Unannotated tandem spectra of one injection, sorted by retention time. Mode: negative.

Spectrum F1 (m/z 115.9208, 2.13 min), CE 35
strong (30-100%): [99.9252, 115.9201]
weak (0-5%): [74.0240, 86.9634, 98.0241]

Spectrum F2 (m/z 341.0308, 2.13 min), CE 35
strong (30-100%): [96.9597, 96.9688]
medium (5-30%): [78.9585]

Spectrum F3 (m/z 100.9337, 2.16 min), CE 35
strong (30-100%): [61.4058, 62.3295, 84.6550, 98.9411]

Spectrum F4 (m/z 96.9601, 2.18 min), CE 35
strong (30-100%): [78.9585, 79.9568, 96.9595]

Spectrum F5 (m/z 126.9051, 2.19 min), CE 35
strong (30-100%): [126.9044]
weak (0-5%): [60.9673, 115.1447, 116.1494]

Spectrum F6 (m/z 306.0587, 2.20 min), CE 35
strong (30-100%): [61.9879]

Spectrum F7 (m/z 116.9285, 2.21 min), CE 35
strong (30-100%): [99.9252, 116.9279]
weak (0-5%): [73.0290, 100.9253]

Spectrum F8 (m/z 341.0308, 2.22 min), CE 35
strong (30-100%): [96.9596, 96.9689]
medium (5-30%): [78.9585]

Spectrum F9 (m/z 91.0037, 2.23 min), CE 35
strong (30-100%): [72.1600]

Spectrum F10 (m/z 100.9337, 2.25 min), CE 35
strong (30-100%): [54.5123, 54.7025, 56.2832, 63.8733, 67.1287, 77.5914]

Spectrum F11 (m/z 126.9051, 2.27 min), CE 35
strong (30-100%): [126.9044]
weak (0-5%): [57.0285, 62.5257, 71.6428, 85.7976, 95.4538]

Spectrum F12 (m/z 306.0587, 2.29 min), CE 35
strong (30-100%): [61.9879, 98.0002, 128.0344, 143.0453, 145.9584]
medium (5-30%): [110.9517]

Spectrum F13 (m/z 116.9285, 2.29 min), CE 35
strong (30-100%): [99.9252, 116.9279]
weak (0-5%): [73.0289, 100.9253]

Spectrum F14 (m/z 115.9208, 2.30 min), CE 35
strong (30-100%): [99.9252, 115.9201]
weak (0-5%): [86.0792, 98.0240]

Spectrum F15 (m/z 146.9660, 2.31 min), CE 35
strong (30-100%): [61.9879]
medium (5-30%): [102.9314]
weak (0-5%): [85.0290, 87.0081, 89.0238, 146.9650]

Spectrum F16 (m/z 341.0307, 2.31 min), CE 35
strong (30-100%): [96.9595, 96.9690]
medium (5-30%): [78.9585]
weak (0-5%): [98.9732, 136.9848, 148.8086, 148.8787]

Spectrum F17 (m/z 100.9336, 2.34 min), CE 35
strong (30-100%): [54.0708, 57.0781, 66.2048, 79.3128, 84.7646, 92.4632]

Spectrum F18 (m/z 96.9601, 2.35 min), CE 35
strong (30-100%): [78.9585, 79.9568, 96.9595]

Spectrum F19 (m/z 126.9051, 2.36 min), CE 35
strong (30-100%): [126.9043]
weak (0-5%): [69.9357, 80.9741, 84.0641, 98.8700]

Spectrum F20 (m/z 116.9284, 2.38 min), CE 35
strong (30-100%): [99.9252, 116.9279]
weak (0-5%): [100.9253]

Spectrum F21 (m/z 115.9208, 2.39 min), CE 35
strong (30-100%): [99.9252, 115.9201]
medium (5-30%): [98.0241]
weak (0-5%): [65.9732, 72.0448]

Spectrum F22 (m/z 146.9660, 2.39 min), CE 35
strong (30-100%): [61.9879]
medium (5-30%): [102.9313]
weak (0-5%): [55.0058, 77.0391, 85.0288, 87.0081, 97.0275, 100.9329, 117.9750, 146.9650]

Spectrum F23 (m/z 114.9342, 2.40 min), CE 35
strong (30-100%): [71.0133, 97.9308, 114.9335]
medium (5-30%): [110.9581]
weak (0-5%): [74.0083, 101.0180]

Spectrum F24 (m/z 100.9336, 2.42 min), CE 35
strong (30-100%): [71.0102, 71.1147, 71.5074, 72.2095, 79.5111, 81.5729]

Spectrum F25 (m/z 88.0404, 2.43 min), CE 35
strong (30-100%): [56.0942, 64.0017, 67.2251, 77.1454, 79.8283, 88.0399]

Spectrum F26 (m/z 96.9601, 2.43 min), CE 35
strong (30-100%): [78.9585, 79.9568, 96.9596]

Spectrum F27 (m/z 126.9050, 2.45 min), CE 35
strong (30-100%): [126.9044]
weak (0-5%): [50.7082, 61.7874, 64.4564, 66.4112, 70.0248, 80.6874, 80.9742, 105.3270, 107.7773]

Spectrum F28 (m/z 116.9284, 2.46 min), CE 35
strong (30-100%): [99.9252, 116.9279]
weak (0-5%): [100.9254]

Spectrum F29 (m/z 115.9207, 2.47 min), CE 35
strong (30-100%): [99.9252, 115.9201]
weak (0-5%): [72.0449, 83.9303, 97.0721, 98.0240]

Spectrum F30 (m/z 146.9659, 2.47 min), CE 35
strong (30-100%): [61.9879]
medium (5-30%): [102.9315, 102.9373, 146.9652]
weak (0-5%): [81.9559, 87.0083, 88.9392, 100.9329, 101.0044, 115.9621]

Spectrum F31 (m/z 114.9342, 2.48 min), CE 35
strong (30-100%): [71.0134, 97.9308, 114.9335]
medium (5-30%): [61.0370, 98.8552, 111.0567]

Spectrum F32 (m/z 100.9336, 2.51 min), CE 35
strong (30-100%): [50.7395, 64.0527, 80.7313, 89.6937, 94.9639]

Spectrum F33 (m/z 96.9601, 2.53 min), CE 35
strong (30-100%): [78.9585, 79.9568, 96.9595]

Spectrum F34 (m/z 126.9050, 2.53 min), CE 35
strong (30-100%): [126.9044]
weak (0-5%): [52.7442, 64.7840, 67.2510, 68.2742, 85.1986, 86.3467, 101.1308, 103.1967, 106.4352]

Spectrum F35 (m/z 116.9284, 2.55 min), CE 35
strong (30-100%): [99.9252, 116.9278]
weak (0-5%): [100.9254]

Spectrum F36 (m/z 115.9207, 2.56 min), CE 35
strong (30-100%): [99.9252, 115.9201]
weak (0-5%): [52.0350, 72.0448, 76.0597, 98.0240]

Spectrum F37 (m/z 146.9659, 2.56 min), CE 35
strong (30-100%): [61.9879]
medium (5-30%): [87.0083, 102.9314, 102.9372]
weak (0-5%): [51.9295, 101.9332, 102.9482]

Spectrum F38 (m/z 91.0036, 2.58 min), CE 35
strong (30-100%): [54.7255, 67.6592, 69.0153, 82.3768]

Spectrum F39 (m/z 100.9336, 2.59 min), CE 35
strong (30-100%): [61.8921, 66.4940, 67.0897, 80.4001, 84.7786, 85.3131, 88.6120, 92.2619]

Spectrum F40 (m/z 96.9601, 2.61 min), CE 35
strong (30-100%): [78.9585, 79.9568, 96.9596]

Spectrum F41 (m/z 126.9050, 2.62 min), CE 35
strong (30-100%): [126.9044]
weak (0-5%): [50.7409, 51.7406, 58.3413, 94.4060, 97.8471]

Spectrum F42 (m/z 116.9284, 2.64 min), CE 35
strong (30-100%): [99.9252, 116.9278]
weak (0-5%): [100.9254]

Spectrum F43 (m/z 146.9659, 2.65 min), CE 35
strong (30-100%): [61.9879, 102.9314]
medium (5-30%): [89.0236, 101.0045, 101.9233, 102.9372]
weak (0-5%): [126.1452]

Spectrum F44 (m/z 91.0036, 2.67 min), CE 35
strong (30-100%): [58.8333, 67.7156, 68.7603, 79.6609, 80.0087, 81.2170]

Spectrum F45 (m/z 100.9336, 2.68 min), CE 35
strong (30-100%): [62.8952, 87.9489, 99.1091]

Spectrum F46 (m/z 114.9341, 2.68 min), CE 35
strong (30-100%): [71.0133, 97.9308, 114.9334]
medium (5-30%): [50.9031, 87.0539]

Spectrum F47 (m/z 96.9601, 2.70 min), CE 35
strong (30-100%): [78.9585, 79.9568, 96.9595]

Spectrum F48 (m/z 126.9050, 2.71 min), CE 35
strong (30-100%): [126.9044]
weak (0-5%): [56.5027, 64.9846, 66.4373, 72.7687, 83.6667, 86.7277, 99.6129, 110.4201, 118.6646]

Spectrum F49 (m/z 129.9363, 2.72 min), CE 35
strong (30-100%): [61.9878, 88.0399]
medium (5-30%): [86.9145, 91.0217, 97.8875]

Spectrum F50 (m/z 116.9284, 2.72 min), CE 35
strong (30-100%): [99.9252, 116.9279]
weak (0-5%): [100.9255]

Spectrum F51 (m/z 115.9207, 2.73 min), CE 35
strong (30-100%): [99.9252, 115.9201]
weak (0-5%): [83.9301, 98.0240, 102.0069]

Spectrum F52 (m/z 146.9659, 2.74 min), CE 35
strong (30-100%): [61.9879, 102.9312]
medium (5-30%): [95.0025, 100.9251, 100.9331, 102.9372, 132.0986, 146.9649]

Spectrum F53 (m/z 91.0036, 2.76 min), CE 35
strong (30-100%): [50.5720, 50.9316, 54.4886, 68.0087, 73.6378, 74.1301, 89.3590]

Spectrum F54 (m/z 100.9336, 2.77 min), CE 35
strong (30-100%): [55.5402, 58.7690, 59.2135, 65.5734, 74.9192, 88.1783, 94.2586]

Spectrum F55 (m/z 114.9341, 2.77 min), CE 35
strong (30-100%): [71.0134, 97.9308, 114.9334]
medium (5-30%): [59.9656]

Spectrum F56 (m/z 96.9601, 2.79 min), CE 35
strong (30-100%): [78.9585, 79.9568, 96.9595]

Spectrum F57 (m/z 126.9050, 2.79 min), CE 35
strong (30-100%): [126.9043]
weak (0-5%): [51.3152, 72.7484, 78.7163, 79.0519, 79.2210, 82.3266, 100.4077, 103.2829, 107.7582]

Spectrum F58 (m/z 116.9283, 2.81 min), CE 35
strong (30-100%): [99.9252, 116.9279]
weak (0-5%): [100.9255]

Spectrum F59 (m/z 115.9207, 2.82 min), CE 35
strong (30-100%): [99.9252, 115.9201]
medium (5-30%): [98.0242]
weak (0-5%): [72.0447, 88.1005, 92.0394]

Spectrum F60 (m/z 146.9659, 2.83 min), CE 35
strong (30-100%): [61.9879, 102.9314]
medium (5-30%): [52.9335, 57.0489, 66.8991, 84.9303, 100.9253, 101.0043, 102.9372, 144.9698]

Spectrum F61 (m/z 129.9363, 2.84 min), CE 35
strong (30-100%): [61.9879, 88.0397]
medium (5-30%): [85.9808, 119.9102]

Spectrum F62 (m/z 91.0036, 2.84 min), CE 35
strong (30-100%): [54.4586, 70.5107, 71.9649, 75.4185]

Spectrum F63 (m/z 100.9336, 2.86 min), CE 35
strong (30-100%): [55.4724, 61.3208, 71.5513, 91.3868, 99.0993]

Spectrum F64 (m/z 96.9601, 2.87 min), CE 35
strong (30-100%): [78.9585, 79.9568, 96.9595]

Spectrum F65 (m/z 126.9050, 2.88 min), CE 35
strong (30-100%): [126.9044]
weak (0-5%): [59.9122, 74.9482, 82.8813]

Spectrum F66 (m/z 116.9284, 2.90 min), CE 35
strong (30-100%): [99.9252, 116.9278]
weak (0-5%): [100.9254]

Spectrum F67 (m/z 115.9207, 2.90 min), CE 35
strong (30-100%): [99.9252, 115.9201]
weak (0-5%): [51.9624, 74.0242, 83.9302, 98.0241]

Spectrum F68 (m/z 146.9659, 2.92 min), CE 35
strong (30-100%): [61.9879, 102.9315]
medium (5-30%): [51.0303, 89.0238, 92.0473, 99.9921, 100.9327, 102.9374, 102.9481]

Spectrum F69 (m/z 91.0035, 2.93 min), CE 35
strong (30-100%): [50.7264, 57.7182, 68.0948, 69.6454, 72.9925, 78.7519]

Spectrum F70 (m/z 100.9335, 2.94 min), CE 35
strong (30-100%): [52.4739, 56.6330, 60.2452, 66.1150, 67.9383, 96.2602]

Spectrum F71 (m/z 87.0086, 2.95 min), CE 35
strong (30-100%): [51.0424, 87.0081]

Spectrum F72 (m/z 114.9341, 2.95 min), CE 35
strong (30-100%): [71.0133, 97.9307, 114.9334]
medium (5-30%): [55.9743, 71.0583, 101.0932]

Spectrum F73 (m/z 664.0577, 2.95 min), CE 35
strong (30-100%): [314.9970, 358.9865]
medium (5-30%): [170.9436, 187.9703, 214.9336, 228.9491, 230.9524, 237.0197, 271.0071, 664.0540]

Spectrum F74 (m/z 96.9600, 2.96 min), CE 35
strong (30-100%): [78.9585, 79.9568, 96.9595]

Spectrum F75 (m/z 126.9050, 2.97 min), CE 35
strong (30-100%): [126.9044]
weak (0-5%): [60.0403, 69.9097, 74.9630]

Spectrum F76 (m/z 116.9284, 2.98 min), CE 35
strong (30-100%): [99.9252, 116.9279]
weak (0-5%): [100.9253]

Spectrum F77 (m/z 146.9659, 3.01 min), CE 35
strong (30-100%): [61.9879, 102.9313]
medium (5-30%): [89.0238, 100.9254, 126.0044]

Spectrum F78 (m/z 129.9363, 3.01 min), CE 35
strong (30-100%): [61.9878, 88.0398]
medium (5-30%): [100.1096]

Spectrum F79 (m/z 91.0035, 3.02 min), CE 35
strong (30-100%): [58.8960, 72.9923, 74.0815, 87.0677]

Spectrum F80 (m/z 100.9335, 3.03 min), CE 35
strong (30-100%): [56.6209, 57.0173, 63.4374, 67.1076, 91.1216]

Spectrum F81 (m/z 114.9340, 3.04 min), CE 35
strong (30-100%): [97.9308, 114.9335]
medium (5-30%): [71.0132]

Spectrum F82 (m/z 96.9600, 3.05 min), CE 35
strong (30-100%): [78.9585, 79.9568, 96.9595]

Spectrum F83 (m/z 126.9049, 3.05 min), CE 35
strong (30-100%): [126.9043]
weak (0-5%): [67.0250, 73.9734, 74.0991, 91.0271]

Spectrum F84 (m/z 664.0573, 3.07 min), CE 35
strong (30-100%): [314.9969, 358.9865]
medium (5-30%): [170.9439, 214.9336, 228.9492, 230.9524, 237.0195, 271.0075, 535.0120, 664.0539]

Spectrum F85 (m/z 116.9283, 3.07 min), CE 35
strong (30-100%): [99.9252, 116.9279]
weak (0-5%): [100.9251]

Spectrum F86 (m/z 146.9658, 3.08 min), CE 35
strong (30-100%): [61.9879, 102.9314]
medium (5-30%): [89.0239, 100.9252, 100.9327, 101.0045, 102.9481, 118.8895]

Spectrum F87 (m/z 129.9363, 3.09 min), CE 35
strong (30-100%): [61.9879, 88.0397]
medium (5-30%): [50.8587, 54.6776, 76.7363, 100.2544, 125.2406, 127.0430]

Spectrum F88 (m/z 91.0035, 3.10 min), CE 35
strong (30-100%): [50.7169, 50.8454, 51.1333, 52.7163, 71.7785, 72.3635, 74.8778, 83.3515]

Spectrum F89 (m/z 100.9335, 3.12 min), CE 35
strong (30-100%): [54.8380, 67.8268, 78.0449, 90.1291, 96.4919]

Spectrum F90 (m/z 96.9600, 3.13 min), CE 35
strong (30-100%): [78.9585, 79.9568, 96.9595]

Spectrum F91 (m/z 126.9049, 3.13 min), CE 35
strong (30-100%): [126.9044]
weak (0-5%): [88.8935, 111.0629]

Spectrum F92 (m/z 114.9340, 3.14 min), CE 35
strong (30-100%): [97.9307, 114.9334]
medium (5-30%): [50.6259, 51.5647, 55.1210, 64.5302, 71.0131, 88.7912, 94.2243, 96.5702]

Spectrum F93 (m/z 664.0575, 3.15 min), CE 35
strong (30-100%): [314.9969, 358.9865]
medium (5-30%): [170.9437, 214.9334, 215.9408, 228.9492, 230.9521, 237.0195, 271.0074, 664.0551]

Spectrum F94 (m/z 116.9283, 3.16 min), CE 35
strong (30-100%): [99.9252, 116.9279]
weak (0-5%): [73.0290, 100.9251]

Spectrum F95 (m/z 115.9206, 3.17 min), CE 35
strong (30-100%): [99.9252, 115.9201]
weak (0-5%): [69.0855, 83.9302, 98.0241]

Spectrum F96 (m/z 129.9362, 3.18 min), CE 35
strong (30-100%): [61.9879, 88.0397]
medium (5-30%): [51.0575, 75.9123, 102.8562]

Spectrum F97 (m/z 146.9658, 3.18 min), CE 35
strong (30-100%): [61.9879, 102.9315]
medium (5-30%): [58.0650, 100.9254, 102.9371, 102.9479]

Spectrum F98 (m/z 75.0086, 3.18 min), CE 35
strong (30-100%): [75.0082]
weak (0-5%): [63.8158]

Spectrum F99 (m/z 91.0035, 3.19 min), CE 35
strong (30-100%): [50.4825, 52.4917, 54.3906, 56.8843, 61.1077, 66.8360, 70.7482, 72.9924, 75.0205, 77.3200]

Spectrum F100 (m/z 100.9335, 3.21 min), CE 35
strong (30-100%): [52.5464, 61.3736, 62.6003, 63.9487, 67.0232, 77.2042, 78.3588, 89.7002, 95.7589]

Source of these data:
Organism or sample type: Homo sapiens
Mass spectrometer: Thermo Fusion Tribrid Orbitrap
Study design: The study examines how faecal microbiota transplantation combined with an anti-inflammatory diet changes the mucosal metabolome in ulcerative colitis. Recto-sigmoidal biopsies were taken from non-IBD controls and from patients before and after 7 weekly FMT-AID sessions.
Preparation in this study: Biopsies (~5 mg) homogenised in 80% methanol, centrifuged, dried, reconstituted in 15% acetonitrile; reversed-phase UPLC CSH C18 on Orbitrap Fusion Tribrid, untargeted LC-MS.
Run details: material: colon biopsy; clinical group: ulcerative colitis; treatment: after FMT-AID; sample source: Biopsy
Study: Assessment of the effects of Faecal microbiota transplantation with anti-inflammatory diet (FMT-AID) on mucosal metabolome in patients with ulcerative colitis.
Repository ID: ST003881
